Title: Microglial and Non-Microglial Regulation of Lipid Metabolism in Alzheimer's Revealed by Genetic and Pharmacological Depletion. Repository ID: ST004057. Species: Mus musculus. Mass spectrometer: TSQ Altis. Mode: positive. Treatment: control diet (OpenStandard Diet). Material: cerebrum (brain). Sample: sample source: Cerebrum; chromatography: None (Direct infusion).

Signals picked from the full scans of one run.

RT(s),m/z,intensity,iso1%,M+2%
42,898.1,3.1e5,-,-
42,925.8,2.9e5,-,-
42,602.0,2.2e5,-,-
42,615.8,1.5e5,-,-
42,690.7,3.8e5,-,-
42,871.0,3.1e5,-,-
42,661.5,2.9e5,-,-
42,894.9,2.8e5,-,-
42,688.8,2.6e5,-,-
42,942.2,2.4e5,-,-
42,936.6,2.4e5,-,-
42,961.7,2.3e5,-,-
42,714.4,2.2e5,-,-
42,613.0,1.9e5,-,-
42,966.8,1.7e5,-,-
43,913.0,4.7e5,-,-
43,718.3,3.0e5,-,-
43,984.6,2.2e5,-,-
43,677.0,2.1e5,-,-
43,662.2,1.9e5,-,-
43,610.6,1.7e5,-,-
43,640.0,1.7e5,-,-
43,612.0,1.6e5,-,-
43,636.6,1.6e5,-,-
43,665.0,1.5e5,-,-
44,970.6,3.2e5,-,-
44,728.6,2.9e5,-,-
44,867.6,2.9e5,-,-
44,954.8,2.8e5,-,-
44,639.2,1.9e5,-,-
45,969.1,3.2e5,-,-
45,603.2,2.6e5,-,-
45,903.2,2.6e5,-,-
45,986.4,2.2e5,96,-
45,928.2,2.1e5,-,-
45,611.1,1.7e5,-,-
46,897.7,4.2e5,-,-
46,884.4,2.9e5,-,-
46,908.7,2.5e5,-,-
46,958.4,2.0e5,-,-
46,670.8,1.9e5,-,-
46,685.0,1.7e5,-,-
47,750.3,7.6e5,-,-
47,691.5,3.5e5,-,-
47,901.6,3.0e5,-,-
47,977.7,2.4e5,-,-
47,864.2,1.9e5,-,-
47,620.9,1.7e5,-,-
47,968.0,1.6e5,-,-
47,637.1,2.9e5,-,-
47,945.4,2.9e5,-,-
47,971.3,2.3e5,-,-
47,975.9,2.3e5,-,-
47,982.2,2.2e5,-,-
47,923.4,2.1e5,-,-
48,896.3,3.0e5,-,-
48,603.7,2.9e5,-,-
48,880.6,2.7e5,-,-
48,950.6,2.4e5,-,-
48,918.1,2.2e5,-,-
48,959.9,2.1e5,-,-
48,660.4,2.0e5,-,-
48,921.0,2.0e5,-,-
49,687.8,3.1e5,-,-
49,728.4,3.1e5,-,-
49,891.4,2.9e5,-,-
49,943.4,2.8e5,-,-
49,904.8,2.6e5,-,-
49,886.6,2.6e5,-,-
49,934.5,2.5e5,-,-
49,876.0,2.4e5,-,-
49,955.7,2.4e5,-,-
49,998.6,2.4e5,-,-
49,874.1,2.4e5,-,-
49,882.1,2.2e5,-,-
49,657.3,1.9e5,-,-
49,658.8,1.8e5,-,-
49,618.3,1.7e5,-,-
50,944.7,2.7e5,-,-
50,979.9,2.6e5,-,-
50,963.2,2.1e5,-,-
50,941.0,2.1e5,-,-
50,649.4,1.8e5,-,-
50,650.1,1.8e5,-,-
51,946.6,2.7e5,-,-
51,609.1,2.0e5,-,-
51,627.4,2.6e5,-,-
52,745.3,3.4e5,-,-
52,860.8,3.3e5,-,-
52,691.0,3.2e5,-,-
52,862.5,3.0e5,-,-
52,605.5,3.0e5,-,-
52,846.1,2.9e5,-,-
52,883.5,2.5e5,-,-
52,998.2,2.1e5,-,-
52,907.4,2.0e5,-,-
52,933.2,1.7e5,-,-
53,672.2,2.7e5,-,-
53,935.6,2.6e5,-,-
53,667.5,2.3e5,-,-
